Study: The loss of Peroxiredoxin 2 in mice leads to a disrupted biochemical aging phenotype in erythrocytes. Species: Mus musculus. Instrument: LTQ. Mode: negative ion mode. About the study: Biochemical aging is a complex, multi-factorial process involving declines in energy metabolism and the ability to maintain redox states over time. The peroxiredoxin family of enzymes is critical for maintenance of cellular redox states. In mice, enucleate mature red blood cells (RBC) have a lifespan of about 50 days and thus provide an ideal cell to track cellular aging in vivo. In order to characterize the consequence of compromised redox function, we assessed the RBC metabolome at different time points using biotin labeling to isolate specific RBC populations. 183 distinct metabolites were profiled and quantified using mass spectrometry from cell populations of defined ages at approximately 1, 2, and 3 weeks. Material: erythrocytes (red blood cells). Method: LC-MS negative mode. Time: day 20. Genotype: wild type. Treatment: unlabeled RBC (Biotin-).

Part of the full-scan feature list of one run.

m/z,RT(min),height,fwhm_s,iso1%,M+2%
684.3,5.15,1.2e3,4,-,-
796.2,5.15,1.1e3,4,-,-
432.2,5.16,4.4e3,2,34,-
286.3,5.16,3.3e3,4,-,-
302.3,5.16,2.8e3,9,-,-
459.8,5.16,2.6e3,3,-,-
443.0,5.16,1.9e3,2,-,-
470.2,5.16,1.8e3,4,-,-
304.3,5.16,1.7e3,5,-,-
515.2,5.16,1.5e3,4,-,-
658.3,5.16,1.4e3,4,-,-
468.1,5.16,1.3e3,7,-,-
525.0,5.16,9.9e2,4,-,-
376.9,5.17,4.4e3,4,-,-
531.3,5.17,2.5e3,3,-,-
748.4,5.17,2.2e3,2,-,-
821.1,5.17,2.0e3,3,-,-
322.4,5.17,1.1e3,7,-,-
690.5,5.17,1.1e3,6,-,-
660.6,5.17,1.1e3,3,-,-
692.3,5.17,1.1e3,6,-,-
290.4,5.17,8.0e3,4,-,-
265.3,5.17,7.6e3,3,-,-
488.5,5.17,4.4e3,2,-,-
328.5,5.17,4.3e3,3,-,-
451.0,5.17,3.3e3,3,-,-
442.4,5.17,2.9e3,3,-,-
535.2,5.17,1.5e3,5,-,-
635.4,5.17,1.0e3,6,-,-
291.2,5.18,8.6e3,5,-,-
379.2,5.18,7.3e3,4,-,-
373.0,5.18,4.7e3,3,-,-
756.2,5.18,4.2e3,2,35,-
242.4,5.18,4.1e3,8,-,-
116.2,5.18,4.0e3,10,-,-
656.3,5.18,2.7e3,2,59,-
366.5,5.18,1.5e3,5,-,-
607.7,5.18,1.3e3,3,-,-
850.4,5.18,1.2e3,4,-,-
492.0,5.18,9.7e2,4,-,-
355.3,5.19,7.8e3,3,-,-
416.2,5.19,5.4e3,3,-,-
288.2,5.19,3.2e3,3,-,-
452.2,5.19,2.5e3,3,-,-
724.2,5.19,1.3e3,4,-,-
547.1,5.19,1.0e3,2,-,-
305.3,5.20,1.0e4,3,35,-
462.7,5.20,5.4e3,3,-,-
154.2,5.20,2.8e3,7,-,-
429.3,5.20,2.6e3,6,-,-
874.6,5.20,1.5e3,2,-,-
574.3,5.20,1.4e3,2,-,-
884.3,5.20,1.3e3,6,-,-
561.3,5.20,1.2e3,6,-,-
844.2,5.20,1.2e3,3,-,-
714.3,5.20,1.2e3,5,-,-
401.5,5.20,7.7e3,2,-,-
223.3,5.20,7.5e3,3,-,-
808.9,5.20,2.5e3,4,-,-
221.4,5.21,8.3e3,2,-,-
770.3,5.21,7.5e3,2,38,-
384.5,5.21,5.5e3,4,-,-
424.4,5.21,5.1e3,4,-,-
372.5,5.21,4.7e3,3,-,-
232.2,5.21,2.5e3,8,-,-
224.2,5.21,2.4e3,6,-,-
847.3,5.21,2.0e3,11,-,-
504.1,5.21,1.8e3,5,-,-
695.2,5.21,1.8e3,4,-,-
628.4,5.21,1.2e3,3,-,-
598.7,5.21,9.7e2,5,-,-
314.4,5.22,8.7e3,6,-,-
264.2,5.22,6.2e3,2,-,-
220.3,5.22,4.2e3,2,-,-
231.1,5.22,2.9e3,15,-,-
741.5,5.22,2.5e3,4,-,-
623.3,5.22,2.4e3,2,-,-
394.2,5.22,2.4e3,3,-,-
324.4,5.22,2.3e3,3,-,-
556.3,5.22,1.7e3,4,-,-
608.3,5.22,1.5e3,3,-,-
542.3,5.22,1.3e3,6,-,-
530.4,5.23,4.2e3,3,-,-
393.4,5.23,4.1e3,3,-,-
494.1,5.23,2.6e3,6,-,-
835.0,5.23,2.4e3,2,-,-
748.4,5.23,2.4e3,3,-,-
485.4,5.23,2.3e3,3,-,-
878.0,5.23,1.9e3,5,-,-
664.3,5.23,1.8e3,4,-,-
682.1,5.23,1.0e3,6,-,-
235.3,5.23,1.4e4,2,-,-
359.3,5.23,1.1e4,3,-,-
369.3,5.23,6.5e3,5,-,-
425.4,5.23,5.4e3,6,-,-
177.1,5.23,3.7e3,14,-,-
427.5,5.23,3.2e3,3,-,-
461.4,5.23,2.5e3,6,-,-
650.0,5.23,2.0e3,3,-,-
821.2,5.23,1.9e3,4,-,-
645.5,5.24,9.8e3,3,-,-
322.6,5.24,6.6e3,2,-,-
644.2,5.24,6.4e3,2,-,-
438.2,5.24,4.9e3,3,-,-
323.4,5.24,4.8e3,3,-,-
570.4,5.24,4.1e3,3,-,-
428.4,5.24,2.9e3,5,-,-
499.1,5.24,2.4e3,3,-,-
240.3,5.24,1.9e3,4,-,-
496.4,5.24,1.8e3,5,-,-
527.5,5.24,1.8e3,5,-,-
528.5,5.24,1.4e3,10,-,-
539.3,5.24,1.4e3,5,-,-
289.2,5.25,1.3e4,3,-,-
268.4,5.25,9.7e3,5,-,-
262.2,5.25,9.3e3,2,-,-
760.5,5.25,8.9e3,3,-,-
387.1,5.25,8.4e3,4,-,-
303.4,5.25,5.8e3,3,-,-
489.3,5.25,5.5e3,3,-,-
870.2,5.25,3.8e3,3,-,-
493.1,5.25,3.2e3,4,-,-
502.3,5.25,2.8e3,3,-,-
509.1,5.25,2.7e3,3,-,-
452.6,5.25,2.6e3,4,-,-
128.2,5.25,2.6e3,9,-,-
754.5,5.25,9.9e2,6,-,-
454.4,5.25,1.3e4,3,-,-
826.8,5.25,1.1e4,2,-,-
412.2,5.25,1.1e4,3,-,-
442.5,5.25,9.2e3,3,-,-
761.4,5.25,7.9e3,2,44,-
472.6,5.25,6.7e3,2,-,-
480.0,5.25,6.6e3,3,-,-
430.2,5.25,4.8e3,3,-,-
506.3,5.25,4.7e3,3,31,-
147.1,5.25,4.6e3,19,-,-
363.4,5.25,4.3e3,4,-,-
252.6,5.25,3.9e3,2,-,-
485.2,5.25,3.4e3,4,-,-
484.3,5.25,3.3e3,6,-,-
560.4,5.25,2.9e3,4,-,-
469.4,5.25,2.9e3,3,-,-
519.3,5.25,1.9e3,3,-,-
684.3,5.25,1.6e3,3,-,-
622.8,5.25,1.1e3,3,-,-
444.3,5.26,7.6e3,3,-,-
433.1,5.26,7.6e3,4,-,-
477.4,5.26,5.9e3,4,-,-
356.5,5.26,5.3e3,5,-,-
486.4,5.26,4.8e3,2,-,-
476.6,5.26,4.6e3,6,-,-
350.1,5.26,4.2e3,1,-,-
559.5,5.26,4.1e3,2,-,-
730.4,5.26,4.1e3,3,70,-
789.6,5.26,3.7e3,3,-,-
834.2,5.26,3.1e3,6,-,-
529.3,5.26,2.9e3,2,-,-
610.1,5.26,2.6e3,3,-,-
349.2,5.26,2.4e3,3,-,-
780.5,5.26,1.7e3,3,-,-
656.3,5.26,1.7e3,2,-,-
697.4,5.26,1.4e3,4,-,-
307.2,5.27,9.6e3,2,-,-
179.1,5.27,9.4e3,12,-,-
360.2,5.27,9.3e3,5,-,-
340.4,5.27,8.1e3,2,-,-
533.4,5.27,7.9e3,2,33,-
419.9,5.27,6.8e3,4,-,-
197.2,5.27,5.4e3,5,-,-
861.5,5.27,3.3e3,6,-,-
793.1,5.27,2.6e3,4,-,-
140.3,5.27,2.0e3,17,-,-
558.2,5.27,1.6e3,3,-,-
288.8,5.28,1.2e4,2,-,-
174.2,5.28,3.9e3,11,-,-
492.6,5.28,3.9e3,3,-,-
732.6,5.28,3.3e3,7,-,-
466.3,5.28,3.1e3,4,-,-
537.4,5.28,3.1e3,7,-,-
606.5,5.28,2.7e3,2,-,-
611.4,5.28,1.8e3,5,-,-
440.3,5.28,1.3e4,3,-,-
287.4,5.28,1.1e4,3,-,-
286.4,5.28,9.9e3,2,-,-
478.2,5.28,9.7e3,2,-,-
744.5,5.28,8.8e3,3,38,-
134.3,5.28,8.8e3,10,-,-
181.2,5.28,8.3e3,2,-,-
261.3,5.28,7.5e3,7,-,-
441.2,5.28,7.2e3,4,-,-
490.1,5.28,6.5e3,2,-,-
884.7,5.28,6.4e3,4,-,-
208.3,5.28,6.1e3,2,-,-
370.4,5.28,5.4e3,4,-,-
202.3,5.28,5.1e3,2,-,-
830.1,5.28,4.1e3,2,-,-
210.2,5.28,3.9e3,6,-,-
170.3,5.28,3.4e3,15,-,-
304.5,5.28,3.0e3,2,-,-
491.8,5.28,3.0e3,6,-,-
524.5,5.28,2.6e3,4,-,-
742.6,5.28,2.5e3,6,-,-
538.4,5.28,2.4e3,4,-,-
257.3,5.29,1.4e4,4,-,-
180.1,5.29,1.3e4,2,-,-
449.3,5.29,1.3e4,2,-,-
842.3,5.29,1.2e4,4,-,-
501.2,5.29,1.2e4,2,-,-
795.2,5.29,1.0e4,1,-,-
162.1,5.29,1.0e4,2,-,-
104.3,5.29,1.0e4,2,-,-
500.3,5.29,9.6e3,4,-,-
552.7,5.29,9.6e3,3,-,-
844.1,5.29,9.1e3,2,32,-
723.3,5.29,8.6e3,2,-,-
443.0,5.29,7.8e3,3,-,-
335.3,5.29,7.8e3,3,-,-
389.2,5.29,7.7e3,4,-,-
878.7,5.29,7.3e3,3,-,-
450.3,5.29,7.2e3,2,-,-
178.1,5.29,7.2e3,4,-,-
869.4,5.29,6.9e3,4,-,-
627.0,5.29,6.8e3,4,-,-
416.0,5.29,6.8e3,4,-,-
248.4,5.29,6.0e3,4,-,-
481.0,5.29,6.0e3,2,-,-
503.4,5.29,5.9e3,5,-,-
203.3,5.29,5.6e3,2,-,-
434.2,5.29,5.0e3,2,-,-
126.2,5.29,4.1e3,2,-,-
883.8,5.29,3.9e3,4,-,-
393.0,5.30,1.1e4,2,-,-
488.3,5.30,9.6e3,3,-,-
520.9,5.30,9.5e3,2,-,-
309.6,5.30,9.2e3,2,-,-
465.0,5.30,9.1e3,2,-,-
776.3,5.30,8.6e3,3,-,-
768.5,5.30,8.5e3,2,-,-
355.5,5.30,8.4e3,5,-,-
294.3,5.30,8.2e3,2,-,-
467.2,5.30,6.8e3,3,-,-
136.2,5.30,6.2e3,3,-,-
758.6,5.30,6.1e3,3,-,-
859.6,5.30,5.7e3,3,-,-
483.4,5.30,5.4e3,3,-,-
722.5,5.30,5.2e3,4,-,-
377.3,5.30,5.1e3,11,-,-
378.2,5.30,5.0e3,3,-,-
531.6,5.30,4.9e3,3,-,-
160.2,5.30,4.7e3,2,-,-
849.2,5.30,4.5e3,5,-,-
810.4,5.30,4.5e3,5,-,-
209.2,5.30,4.2e3,7,-,-
532.7,5.30,1.3e4,3,-,-
334.4,5.30,9.1e3,4,-,-
565.0,5.30,6.4e3,3,-,-
555.6,5.30,4.4e3,4,-,-
561.6,5.30,4.3e3,3,-,-
511.1,5.30,2.4e3,3,-,-
414.3,5.31,7.0e3,3,-,-
820.2,5.31,6.1e3,2,43,-
472.4,5.31,4.9e3,2,-,-
156.3,5.31,3.2e3,5,-,-
504.5,5.32,1.1e4,2,-,-
411.6,5.32,1.1e4,2,-,-
506.6,5.32,1.0e4,2,-,-
371.4,5.32,9.8e3,8,-,-
415.3,5.32,8.8e3,3,-,-
502.4,5.32,7.9e3,2,-,-
432.2,5.32,4.7e3,6,-,-
609.0,5.32,4.6e3,4,-,-
761.7,5.32,4.5e3,2,-,-
649.8,5.32,4.0e3,2,-,-
206.2,5.32,3.8e3,4,-,-
116.3,5.32,3.5e3,2,-,-
556.5,5.32,2.8e3,4,-,-
383.2,5.32,1.3e4,4,-,-
392.4,5.32,8.8e3,1,-,-
103.2,5.32,8.3e3,2,-,-
459.2,5.32,6.4e3,3,-,-
354.6,5.32,5.3e3,3,-,-
518.5,5.32,4.6e3,3,-,-
362.2,5.32,3.2e3,2,-,-
662.6,5.32,3.1e3,4,-,-
730.1,5.32,2.8e3,3,-,-
266.3,5.33,7.9e3,2,-,-
407.3,5.33,7.4e3,8,-,-
273.4,5.33,6.8e3,1,-,-
391.1,5.33,4.0e3,12,-,-
130.2,5.33,3.5e3,6,-,-
494.2,5.33,3.5e3,5,-,-
450.9,5.33,3.2e3,6,-,-
636.3,5.33,2.0e3,3,-,-
669.4,5.34,3.9e3,6,-,-
868.0,5.34,3.1e3,3,-,-
788.5,5.34,2.6e3,3,-,-
581.7,5.34,2.5e3,3,-,-
631.3,5.34,2.3e3,3,-,-
532.2,5.34,1.4e4,2,-,-
197.4,5.34,1.3e4,2,-,-
667.4,5.34,1.1e4,3,-,-
820.4,5.34,1.0e4,1,-,-
796.3,5.34,9.1e3,3,-,-
535.6,5.34,9.1e3,3,-,-
638.1,5.34,7.9e3,3,-,-
368.1,5.34,7.7e3,4,-,-
572.5,5.34,7.5e3,3,-,-
220.5,5.34,7.2e3,2,-,-
247.3,5.34,6.4e3,2,-,-
550.3,5.34,6.3e3,2,-,-
571.7,5.34,5.6e3,3,-,-
176.1,5.34,5.2e3,16,-,-
589.0,5.34,4.4e3,3,-,-
192.2,5.34,4.3e3,8,-,-
537.7,5.34,4.2e3,4,-,-
721.7,5.34,3.5e3,2,-,-
548.3,5.34,3.5e3,3,-,-
644.7,5.34,2.8e3,3,-,-
573.5,5.35,1.2e4,3,56,-
168.3,5.35,1.2e4,2,-,-
530.4,5.35,9.5e3,3,55,-
807.6,5.35,9.4e3,6,-,-
688.3,5.35,6.7e3,2,-,-
774.7,5.35,5.9e3,3,-,-
244.1,5.35,5.5e3,4,-,-
684.3,5.35,5.3e3,3,-,-
588.5,5.35,5.2e3,10,-,-
595.7,5.35,5.2e3,4,-,-
812.3,5.35,4.3e3,2,-,-
110.2,5.35,4.0e3,3,-,-
487.0,5.35,3.9e3,4,-,-
380.8,5.36,1.2e4,3,-,-
217.2,5.36,1.1e4,2,-,-
808.1,5.36,1.0e4,2,-,-
844.4,5.36,8.9e3,3,-,-
905.7,5.36,7.1e3,5,-,-
539.4,5.36,5.6e3,3,-,-
515.4,5.36,5.3e3,4,-,-
246.4,5.36,5.2e3,3,-,-
433.3,5.36,5.1e3,9,-,-
819.6,5.36,4.9e3,3,-,-
288.3,5.36,3.7e3,3,-,-
526.3,5.36,2.5e3,5,-,-
756.3,5.36,2.0e3,3,-,-
516.6,5.36,1.2e4,3,-,-
436.7,5.36,9.0e3,3,-,-
654.3,5.36,7.7e3,3,-,-
520.5,5.36,6.3e3,2,-,-
657.8,5.36,5.9e3,3,-,-
879.2,5.36,3.7e3,2,-,-
608.4,5.36,3.6e3,6,-,-
598.2,5.36,3.0e3,3,-,-
496.3,5.37,7.0e3,7,-,-
470.3,5.37,6.2e3,12,-,-
452.5,5.37,6.1e3,7,-,-
887.5,5.37,3.7e3,5,-,-
804.1,5.37,3.6e3,4,-,-
794.3,5.38,1.3e4,2,-,-
389.0,5.38,1.2e4,4,-,-
153.2,5.38,7.6e3,5,-,-
382.6,5.38,5.4e3,3,-,-
296.6,5.38,5.2e3,4,-,-
754.4,5.38,3.4e3,3,-,-
276.2,5.38,3.3e3,2,-,-
594.4,5.38,2.7e3,5,-,-
188.2,5.38,2.5e3,2,-,-
437.4,5.38,1.3e4,3,-,-
323.3,5.38,1.2e4,3,-,-
265.3,5.38,1.2e4,3,-,-
355.1,5.38,1.0e4,4,-,-
385.3,5.38,8.8e3,3,-,-
656.5,5.38,6.5e3,3,-,-
223.2,5.38,5.5e3,4,-,-
651.8,5.38,4.9e3,6,-,-
835.6,5.38,4.5e3,2,-,-
191.4,5.38,4.3e3,2,-,-
344.1,5.38,3.9e3,5,-,-
680.6,5.38,3.8e3,3,-,-
603.3,5.38,3.6e3,6,-,-
142.2,5.38,2.9e3,3,-,-
883.6,5.38,2.1e3,3,-,-
739.7,5.38,1.7e3,3,-,-
412.8,5.39,1.1e4,5,-,-
634.7,5.39,8.5e3,3,-,-
528.4,5.39,7.7e3,4,-,-
391.5,5.39,6.4e3,4,-,-
656.8,5.39,6.1e3,5,-,-
393.6,5.39,5.6e3,3,-,-
147.1,5.39,5.3e3,5,-,-
523.5,5.39,5.2e3,4,-,-
128.2,5.39,4.9e3,1,-,-
674.3,5.39,4.8e3,4,-,-
547.2,5.39,4.2e3,3,-,-
609.3,5.39,3.2e3,4,-,-
705.6,5.39,3.2e3,3,-,-
601.5,5.39,3.1e3,6,-,-
562.6,5.39,2.3e3,6,-,-
527.2,5.39,1.3e4,2,-,-
453.4,5.39,1.1e4,2,-,-
